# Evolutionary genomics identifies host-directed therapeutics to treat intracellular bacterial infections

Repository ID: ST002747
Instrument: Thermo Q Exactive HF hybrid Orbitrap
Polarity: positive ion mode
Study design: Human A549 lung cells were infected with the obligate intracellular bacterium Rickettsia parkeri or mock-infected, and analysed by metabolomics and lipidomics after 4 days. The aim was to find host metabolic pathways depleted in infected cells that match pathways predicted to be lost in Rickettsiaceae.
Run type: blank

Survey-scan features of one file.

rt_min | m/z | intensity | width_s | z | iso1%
1.30 | 473.812 | 3.8e5 | 2 | - | -
1.30 | 373.886 | 3.3e5 | 2 | - | -
1.30 | 203.164 | 2.7e5 | 3 | - | -
1.30 | 235.026 | 2.2e5 | 2 | - | -
1.30 | 475.812 | 2.1e5 | 2 | - | -
1.30 | 501.806 | 1.9e5 | 2 | - | -
1.30 | 101.509 | 1.2e5 | 3 | - | -
1.31 | 394.907 | 6.0e5 | 2 | - | -
1.31 | 386.874 | 5.8e5 | 2 | - | -
1.31 | 188.164 | 5.7e5 | 2 | - | -
1.31 | 141.954 | 5.7e5 | 4 | - | -
1.31 | 339.136 | 3.9e5 | 2 | - | -
1.31 | 289.248 | 2.3e5 | 2 | - | -
1.31 | 144.102 | 2.2e5 | 2 | - | -
1.31 | 357.877 | 1.9e5 | 2 | - | -
1.31 | 170.096 | 1.4e5 | 5 | - | -
1.31 | 609.379 | 1.1e6 | 2 | 2 | 74
1.31 | 105.954 | 1.0e6 | 8 | - | -
1.31 | 435.140 | 8.7e5 | 3 | - | -
1.31 | 490.182 | 7.4e5 | 4 | - | -
1.31 | 179.128 | 6.0e5 | 3 | - | -
1.31 | 144.976 | 4.0e5 | 7 | - | -
1.31 | 476.167 | 3.8e5 | 2 | - | -
1.31 | 581.070 | 3.1e5 | 3 | - | -
1.31 | 196.155 | 2.5e5 | 3 | - | -
1.31 | 209.154 | 2.3e5 | 2 | - | -
1.31 | 537.535 | 2.1e5 | 7 | - | -
1.31 | 152.128 | 1.8e5 | 3 | - | -
1.31 | 182.967 | 1.8e5 | 3 | - | -
1.31 | 153.011 | 1.7e5 | 4 | - | -
1.31 | 459.858 | 1.3e5 | 2 | - | -
1.31 | 290.913 | 1.1e5 | 4 | - | -
1.32 | 636.398 | 1.1e6 | 2 | 1 | 30
1.33 | 182.977 | 9.3e5 | 12 | - | -
1.33 | 187.133 | 3.9e5 | 3 | - | -
1.33 | 568.386 | 3.9e5 | 2 | 2 | 40
1.33 | 117.102 | 3.3e5 | 2 | - | -
1.33 | 316.891 | 2.9e5 | 2 | - | -
1.33 | 200.128 | 2.2e5 | 5 | - | -
1.33 | 411.819 | 2.2e5 | 2 | - | -
1.33 | 134.063 | 2.1e5 | 2 | - | -
1.33 | 92.037 | 2.1e5 | 10 | - | -
1.33 | 423.790 | 2.1e5 | 3 | - | -
1.33 | 553.755 | 1.7e5 | 2 | - | -
1.33 | 565.566 | 1.5e5 | 5 | - | -
1.33 | 149.117 | 1.3e5 | 3 | - | -
1.33 | 681.494 | 1.0e6 | 2 | 2 | 68
1.33 | 631.392 | 8.7e5 | 2 | 2 | 72
1.33 | 645.465 | 8.6e5 | 2 | 2 | 70
1.33 | 680.424 | 5.4e5 | 1 | - | -
1.33 | 358.243 | 2.6e5 | 2 | - | -
1.33 | 319.889 | 2.4e5 | 4 | - | -
1.33 | 141.965 | 2.3e5 | 2 | - | -
1.33 | 144.993 | 1.3e5 | 5 | - | -
1.34 | 214.100 | 4.2e5 | 5 | - | -
1.35 | 703.507 | 7.3e5 | 2 | - | -
1.35 | 395.251 | 5.7e5 | 1 | - | -
1.35 | 590.400 | 2.1e5 | 2 | - | -
1.35 | 623.684 | 1.3e5 | 2 | - | -
1.35 | 267.180 | 1.0e6 | 2 | - | -
1.35 | 284.207 | 8.8e5 | 2 | - | -
1.35 | 653.406 | 8.1e5 | 2 | 1 | 27
1.35 | 725.520 | 7.1e5 | 2 | - | -
1.35 | 667.479 | 7.1e5 | 2 | 2 | 80
1.35 | 417.264 | 5.5e5 | 2 | - | -
1.35 | 74.060 | 5.5e5 | 2 | - | -
1.35 | 474.846 | 3.0e5 | 8 | - | -
1.35 | 183.001 | 3.0e5 | 6 | - | -
1.35 | 354.769 | 2.7e5 | 3 | - | -
1.35 | 397.794 | 2.5e5 | 4 | - | -
1.35 | 336.908 | 1.5e5 | 3 | - | -
1.35 | 244.867 | 1.5e5 | 2 | - | -
1.35 | 579.749 | 1.4e5 | 2 | - | -
1.36 | 162.076 | 1.3e6 | 2 | - | -
1.36 | 579.361 | 1.3e6 | 2 | - | -
1.36 | 172.097 | 5.3e5 | 2 | - | -
1.36 | 206.102 | 3.6e5 | 4 | - | -
1.36 | 180.994 | 1.7e5 | 2 | - | -
1.37 | 135.117 | 5.8e5 | 2 | - | -
1.37 | 213.148 | 5.1e5 | 1 | - | -
1.37 | 328.233 | 5.0e5 | 2 | - | -
1.37 | 233.175 | 3.6e5 | 2 | - | -
1.37 | 231.159 | 3.5e5 | 5 | - | -
1.37 | 221.138 | 2.5e5 | 2 | - | -
1.37 | 304.891 | 8.9e5 | 3 | - | -
1.37 | 182.139 | 8.4e5 | 2 | - | -
1.37 | 123.080 | 6.3e5 | 2 | - | -
1.37 | 202.143 | 6.1e5 | 2 | - | -
1.37 | 70.065 | 4.9e5 | 4 | - | -
1.37 | 95.086 | 4.7e5 | 2 | - | -
1.37 | 153.127 | 4.5e5 | 2 | - | -
1.37 | 101.060 | 3.9e5 | 4 | - | -
1.37 | 167.107 | 3.9e5 | 3 | - | -
1.37 | 185.117 | 3.4e5 | 2 | - | -
1.37 | 183.101 | 3.1e5 | 2 | - | -
1.37 | 404.816 | 2.6e5 | 4 | - | -
1.37 | 169.086 | 2.4e5 | 2 | - | -
1.38 | 180.118 | 1.3e6 | 2 | 1 | 17
1.38 | 314.181 | 8.2e5 | 2 | - | -
1.38 | 174.112 | 8.1e5 | 2 | - | -
1.38 | 156.102 | 7.6e5 | 2 | - | -
1.38 | 426.430 | 7.4e5 | 1 | - | -
1.38 | 88.051 | 7.4e5 | 2 | - | -
1.38 | 134.079 | 7.1e5 | 2 | - | -
1.38 | 86.060 | 6.9e5 | 2 | - | -
1.38 | 115.075 | 5.9e5 | 2 | - | -
1.38 | 334.910 | 3.9e5 | 8 | - | -
1.38 | 183.030 | 3.8e5 | 9 | - | -
1.38 | 107.070 | 3.5e5 | 7 | - | -
1.38 | 538.722 | 3.3e5 | 7 | - | -
1.38 | 333.913 | 3.1e5 | 9 | - | -
1.38 | 199.169 | 3.1e5 | 3 | - | -
1.38 | 128.107 | 3.0e5 | 2 | - | -
1.38 | 437.814 | 2.5e5 | 9 | - | -
1.38 | 144.102 | 2.3e5 | 2 | - | -
1.39 | 364.797 | 1.1e6 | 4 | - | -
1.39 | 270.315 | 1.0e6 | 1 | - | -
1.39 | 357.236 | 1.0e6 | 2 | - | -
1.39 | 318.792 | 9.9e5 | 7 | - | -
1.39 | 608.385 | 9.3e5 | 2 | - | -
1.39 | 366.798 | 9.2e5 | 6 | - | -
1.39 | 409.820 | 9.0e5 | 5 | - | -
1.39 | 357.823 | 7.9e5 | 6 | - | -
1.39 | 217.105 | 7.8e5 | 2 | - | -
1.39 | 327.201 | 7.6e5 | 2 | - | -
1.39 | 652.411 | 7.3e5 | 2 | - | -
1.39 | 507.749 | 6.8e5 | 4 | - | -
1.39 | 730.537 | 6.7e5 | 3 | 1 | 48
1.39 | 718.573 | 6.5e5 | 2 | 1 | 36
1.39 | 300.920 | 6.4e5 | 6 | - | -
1.39 | 286.310 | 6.4e5 | 1 | - | -
1.39 | 368.794 | 5.7e5 | 2 | - | -
1.39 | 331.917 | 5.6e5 | 11 | - | -
1.39 | 432.822 | 5.0e5 | 3 | - | -
1.39 | 784.583 | 4.9e5 | 2 | - | -
1.39 | 223.101 | 4.9e5 | 1 | - | -
1.39 | 137.998 | 4.7e5 | 4 | - | -
1.39 | 182.940 | 4.5e5 | 13 | - | -
1.39 | 476.846 | 3.8e5 | 3 | - | -
1.39 | 281.295 | 3.8e5 | 1 | - | -
1.39 | 130.533 | 3.8e5 | 5 | - | -
1.39 | 553.754 | 3.7e5 | 4 | - | -
1.39 | 744.589 | 3.5e5 | 2 | - | -
1.39 | 651.680 | 3.4e5 | 2 | - | -
1.39 | 199.000 | 3.1e5 | 5 | - | -
1.39 | 509.745 | 2.5e5 | 8 | - | -
1.39 | 98.014 | 1.3e6 | 4 | - | -
1.39 | 163.990 | 9.2e5 | 3 | - | -
1.39 | 99.012 | 6.7e5 | 3 | - | -
1.39 | 68.994 | 6.1e5 | 2 | - | -
1.39 | 77.039 | 4.5e5 | 6 | - | -
1.39 | 309.895 | 4.3e5 | 8 | - | -
1.39 | 89.008 | 3.0e5 | 4 | - | -
1.39 | 466.723 | 2.3e5 | 6 | - | -
1.39 | 143.962 | 2.3e5 | 4 | - | -
1.39 | 183.683 | 2.0e5 | 4 | - | -
1.40 | 149.079 | 8.3e5 | 2 | - | -
1.40 | 205.017 | 8.1e5 | 23 | - | -
1.40 | 423.274 | 7.2e5 | 2 | 2 | 26
1.40 | 401.262 | 7.2e5 | 3 | 2 | 53
1.40 | 369.383 | 6.1e5 | 3 | - | -
1.40 | 445.288 | 5.8e5 | 3 | - | -
1.40 | 214.101 | 5.8e5 | 8 | - | -
1.40 | 214.253 | 5.5e5 | 3 | - | -
1.40 | 746.604 | 5.2e5 | 2 | - | -
1.40 | 90.008 | 3.8e5 | 7 | - | -
1.40 | 264.873 | 3.6e5 | 4 | - | -
1.40 | 706.537 | 3.2e5 | 2 | - | -
1.40 | 361.819 | 3.2e5 | 5 | - | -
1.40 | 155.990 | 2.7e5 | 4 | - | -
1.40 | 464.722 | 1.0e6 | 4 | - | -
1.40 | 286.274 | 8.7e5 | 2 | - | -
1.40 | 400.845 | 8.6e5 | 6 | - | -
1.40 | 379.249 | 7.4e5 | 3 | 2 | 42
1.40 | 336.802 | 7.2e5 | 8 | - | -
1.40 | 354.932 | 6.7e5 | 32 | 1 | 20
1.40 | 139.999 | 6.6e5 | 7 | - | -
1.40 | 272.258 | 6.0e5 | 3 | - | -
1.40 | 302.921 | 5.7e5 | 4 | - | -
1.40 | 89.071 | 5.3e5 | 2 | - | -
1.40 | 377.829 | 5.2e5 | 7 | - | -
1.40 | 503.753 | 4.8e5 | 6 | - | -
1.40 | 100.932 | 4.6e5 | 13 | - | -
1.40 | 100.112 | 4.6e5 | 27 | - | -
1.40 | 623.684 | 4.1e5 | 3 | - | -
1.40 | 356.352 | 4.0e5 | 3 | - | -
1.40 | 431.823 | 3.9e5 | 8 | - | -
1.40 | 467.301 | 3.7e5 | 2 | - | -
1.40 | 153.993 | 3.2e5 | 3 | - | -
1.40 | 512.727 | 3.1e5 | 2 | - | -
1.40 | 582.658 | 2.6e5 | 3 | - | -
1.40 | 183.009 | 2.5e5 | 2 | - | -
1.40 | 432.836 | 2.5e5 | 2 | - | -
1.40 | 511.327 | 2.5e5 | 3 | - | -
1.40 | 72.044 | 2.5e5 | 8 | - | -
1.40 | 462.727 | 2.4e5 | 4 | - | -
1.40 | 437.796 | 1.7e5 | 4 | - | -
1.41 | 299.912 | 3.9e5 | 10 | - | -
1.41 | 358.368 | 3.7e5 | 5 | - | -
1.41 | 112.967 | 3.6e5 | 4 | - | -
